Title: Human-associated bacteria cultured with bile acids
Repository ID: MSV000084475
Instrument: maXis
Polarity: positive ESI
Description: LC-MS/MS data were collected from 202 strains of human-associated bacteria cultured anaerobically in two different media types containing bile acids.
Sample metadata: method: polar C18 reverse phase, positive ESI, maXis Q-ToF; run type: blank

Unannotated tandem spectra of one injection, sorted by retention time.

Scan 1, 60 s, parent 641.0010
mz,intensity
246.9716,70
318.8808,34
345.0037,100
392.9053,44
400.8882,69
428.8465,55
441.8082,66
445.3416,55
457.8341,41
465.8526,49
466.8664,27
470.8084,63
504.4487,67
518.8180,40
528.2433,51
530.7842,51
533.3636,48
537.3176,41
541.0269,47
553.5735,55
601.9975,53
622.0507,40
637.9901,32

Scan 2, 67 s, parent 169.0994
mz,intensity
84.9600,100
86.9737,6
90.9051,9
102.9692,13
107.0619,6
113.9648,6
122.0781,11
130.9624,6
134.9824,11
144.0004,6
151.0093,6
152.9495,9
155.9990,13
156.0330,7

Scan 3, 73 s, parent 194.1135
mz,intensity
85.9624,5
89.9387,6
92.9054,6
97.0676,7
105.0691,7
107.0480,69
125.9621,8
128.9399,11
135.0443,100
136.0877,8
141.9582,18
150.0168,9
154.0744,11
162.1266,5
164.9837,7
187.9502,8
190.9467,6

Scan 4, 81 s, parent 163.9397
mz,intensity
78.9962,10
84.9610,100
91.0577,8
94.0285,6
103.0562,8
116.0727,11
118.9439,16
119.9950,6
124.0840,7
128.9402,7
146.0431,5
162.0927,10

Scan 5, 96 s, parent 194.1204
mz,intensity
84.0471,14
84.9591,5
91.0451,10
93.0722,9
95.0474,10
98.0622,9
99.0053,6
100.9310,20
101.9478,9
107.0477,58
108.0538,11
117.0347,7
118.9407,6
127.0106,10
128.0368,7
135.0439,100
135.9884,4
136.0441,7
136.9511,7
137.0524,9
148.8989,9
158.0596,8
163.0691,5
176.0307,7
182.9155,8
185.0684,9
194.1225,7

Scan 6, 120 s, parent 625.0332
mz,intensity
477.9874,5
540.0057,15
558.0142,5
622.0288,100
623.0325,17

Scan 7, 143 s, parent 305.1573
mz,intensity
84.9588,6
112.9942,6
116.9958,12
139.0067,6
143.0873,9
153.0141,6
166.0141,7
168.9948,6
171.0031,10
173.0249,9
176.8714,7
190.8993,6
196.8556,9
212.1238,9
220.8571,8
234.0115,8
236.9007,8
238.8758,11
238.9532,7
243.9654,6
245.8905,6
246.9708,7
257.8972,6
260.0357,7
266.9196,8
291.1415,8
303.1057,7
305.1563,100

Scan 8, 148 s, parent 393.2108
mz,intensity
84.9573,13
86.0608,10
112.1253,11
129.9881,9
130.9998,8
149.0259,13
160.1202,9
164.9849,10
170.9957,10
174.1348,11
205.0052,9
205.0313,9
208.0159,12
214.9943,13
228.9816,9
229.1272,10
243.9412,13
252.8877,8
261.9695,9
303.8679,14
307.9945,8
312.8647,13
313.0775,8
328.9478,8
356.9476,11
369.9582,8
373.0157,9
393.2086,100

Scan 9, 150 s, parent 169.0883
mz,intensity
78.9978,8
82.9815,8
84.9598,100
86.9566,9
93.0684,8
94.9754,11
120.9800,8
121.0276,7
123.0796,7
127.0788,12
129.9577,8
130.0042,8
141.0984,6
142.0096,11
161.9270,4

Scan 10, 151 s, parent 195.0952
mz,intensity
98.0600,6
100.9719,7
107.0492,48
108.0541,5
111.0087,5
119.0202,10
119.0864,4
120.9027,6
132.9514,4
134.9422,5
135.0448,100
136.0285,9
136.0493,11
138.9597,4
144.9502,8
146.1005,5
148.9652,7
152.9310,6
156.9597,6
172.9742,6

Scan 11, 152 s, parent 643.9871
mz,intensity
187.0686,46
222.9005,35
237.1432,39
305.9094,57
320.1237,35
356.8372,48
380.9716,38
391.1836,36
418.8657,42
419.8745,48
444.8118,40
446.8121,51
469.8014,42
476.9185,44
493.6633,50
494.1808,42
499.8393,50
504.4714,41
510.1400,50
515.9086,41
518.9814,45
544.9282,58
572.8271,40
593.7599,44
602.0235,100
619.9517,55
623.0344,43
624.1230,36

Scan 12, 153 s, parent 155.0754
mz,intensity
82.0672,18
84.9606,8
88.9507,5
93.0434,7
94.0637,8
109.0660,10
110.0590,11
115.0075,8
120.0466,7
138.9591,12
153.1385,100

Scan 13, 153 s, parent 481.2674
mz,intensity
82.9454,9
110.9760,8
129.0910,8
149.0141,9
163.0417,9
167.9708,8
188.9158,8
216.9202,7
219.9621,7
222.9134,10
229.0299,7
233.0678,7
245.0800,8
250.9118,11
257.0754,10
261.0068,11
282.9437,8
285.0096,10
301.9020,9
306.9339,8
312.9000,8
330.9247,9
389.8129,9
392.0619,10
395.6941,11
422.9189,8
435.9765,9
481.2625,100

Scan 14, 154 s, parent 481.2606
mz,intensity
90.9751,9
110.0734,9
111.0658,9
188.9172,9
211.0316,6
225.0444,7
235.0782,7
250.1013,8
257.0045,7
270.8859,8
272.1018,12
287.1879,7
294.9335,9
315.0558,7
323.0130,7
328.0325,8
336.0243,6
344.3977,7
359.1662,7
362.8712,6
375.0799,10
379.0322,11
385.0920,8
387.8977,7
416.3828,12
443.3724,7
459.3344,7
481.2618,100

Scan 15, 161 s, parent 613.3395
mz,intensity
83.0618,10
87.0443,12
100.0734,14
155.0839,9
289.0501,9
298.9098,11
302.1718,10
332.8408,9
333.9424,9
345.8660,9
406.9805,10
407.9145,9
419.8639,10
422.8863,11
434.9650,9
457.2957,10
462.4543,9
476.2623,9
488.9083,11
495.8243,9
498.9059,10
506.7625,10
542.8423,9
554.7745,10
558.0220,9
590.2555,12
611.4272,9
613.3411,100

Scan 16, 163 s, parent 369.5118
mz,intensity
83.0851,63
89.0738,58
97.0112,51
109.0648,51
113.0973,40
120.9775,52
137.9696,52
173.0156,56
184.0918,59
204.9726,48
221.0474,46
225.0242,54
227.0554,100
227.9741,59
229.9252,44
233.9671,48
239.0437,43
245.9053,56
259.9133,40
274.9037,65
286.1150,44
287.0514,41
287.8998,58
295.9129,54
309.0855,60
337.0076,42
353.9545,49

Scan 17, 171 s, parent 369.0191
mz,intensity
84.9561,50
100.9682,41
102.9694,51
118.9797,40
130.9969,45
138.9853,45
150.0149,38
155.1062,45
158.9257,65
159.0331,66
192.9987,36
199.1275,40
220.2136,50
247.9385,53
270.9814,46
277.1093,44
278.9064,45
284.0869,50
298.9407,45
310.0370,43
313.9452,100
316.1077,45
329.1278,49
331.9532,60
332.2408,40
341.8893,48
345.3122,48
361.9159,73

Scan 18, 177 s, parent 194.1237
mz,intensity
91.0561,7
98.9876,5
107.0493,69
108.0520,10
133.0640,5
135.0446,100
136.0498,13
141.0244,8
141.9566,6
149.1108,6
150.9822,5
152.9560,6
153.1420,11
158.8915,6
180.0096,6
194.1218,11

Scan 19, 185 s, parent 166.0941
mz,intensity
82.9797,12
84.9606,100
94.0650,5
95.0616,5
102.9684,7
103.0561,5
107.0637,5
113.9630,5
119.9595,6
121.0795,11
123.0875,4
124.0175,5
139.1199,7
153.0445,5
160.0049,6

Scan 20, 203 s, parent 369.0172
mz,intensity
98.9782,60
149.0564,53
154.8862,65
173.1320,93
187.0676,61
203.1322,60
211.1460,53
222.9483,70
229.9266,75
232.9704,75
249.9082,82
250.0207,67
256.8784,46
267.0325,63
273.0234,72
281.1775,67
285.8765,67
288.9847,60
290.0086,54
304.9986,42
328.9017,100
352.9406,65
353.9633,81
358.9830,100
359.2412,47

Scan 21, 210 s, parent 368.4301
mz,intensity
140.0730,14
141.0938,11
155.0663,11
162.0732,13
169.0239,11
171.9669,11
177.0081,21
181.0285,9
195.1067,8
199.9749,12
204.9369,8
204.9771,11
211.0669,9
229.9297,11
247.9361,8
252.9779,11
254.0360,13
258.9956,9
265.0226,11
295.9040,13
297.9881,10
309.9503,7
333.7856,16
334.9232,12
336.9090,8
343.0710,7
366.1978,9
368.4277,100

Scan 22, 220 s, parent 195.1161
mz,intensity
84.9580,7
97.1001,5
107.0486,48
108.0497,9
120.0793,7
121.0415,7
129.9780,9
130.8963,6
135.0442,100
137.0508,6
141.1375,7
147.0508,6
147.9529,8
154.0746,6
161.9024,7
177.1042,5
195.1150,15

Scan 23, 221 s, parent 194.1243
mz,intensity
76.9273,7
91.0567,10
95.0494,9
98.9728,7
105.0730,10
107.0480,41
108.0528,21
134.9202,7
135.0453,100
154.0724,4
158.9966,7
183.0014,4

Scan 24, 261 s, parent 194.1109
mz,intensity
84.9630,16
97.9910,25
98.0614,13
107.0483,75
108.0554,13
109.9278,10
118.9267,5
129.0673,10
133.0582,14
134.9558,13
135.0444,100
153.0652,10
153.9673,8
155.9793,9

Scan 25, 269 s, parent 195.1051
mz,intensity
98.0611,8
102.0888,7
107.0498,65
108.0532,11
109.0741,8
130.9884,7
135.0443,100
136.0495,16
136.9470,5
137.0929,8
139.9995,5
150.9540,11
153.9927,7
154.0723,7
154.8984,11
169.1313,7
180.1059,7

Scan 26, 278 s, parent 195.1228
mz,intensity
84.9588,6
98.0599,7
107.0474,31
108.0559,6
111.0775,6
118.9111,5
119.0339,6
125.0420,8
135.0444,100
154.0740,15
165.0795,5
169.1277,6
180.0431,8
184.0053,6

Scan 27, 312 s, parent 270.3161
mz,intensity
80.9477,6
82.0713,4
102.9730,7
118.9630,6
119.0889,5
138.0609,10
158.9288,6
172.8613,6
174.0495,6
174.9022,7
186.2220,65
187.2193,5
188.0755,4
191.1434,5
204.9356,7
206.9340,7
208.9675,6
211.0396,6
227.0810,6
243.0516,6
252.9643,8
266.0703,6
270.3187,100

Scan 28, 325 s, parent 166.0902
mz,intensity
84.9596,100
94.0424,8
95.0493,6
102.9690,8
105.0056,9
120.0827,16
121.0740,10
124.0886,25
139.1240,4

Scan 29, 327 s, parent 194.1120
mz,intensity
107.0492,45
108.0488,8
121.0269,8
132.0789,7
135.0446,100
137.0965,10
148.9399,8
150.0525,7
150.8962,7
157.0837,10
179.0799,9

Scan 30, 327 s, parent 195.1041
mz,intensity
85.9437,8
91.0520,12
94.0662,10
95.0513,10
98.0608,6
100.9675,7
107.0507,59
109.0634,8
111.0227,4
120.9271,5
121.0291,12
126.0254,11
132.9311,12
135.0417,100
136.0482,22
152.9426,9
156.9586,8
179.0967,7
183.9109,8
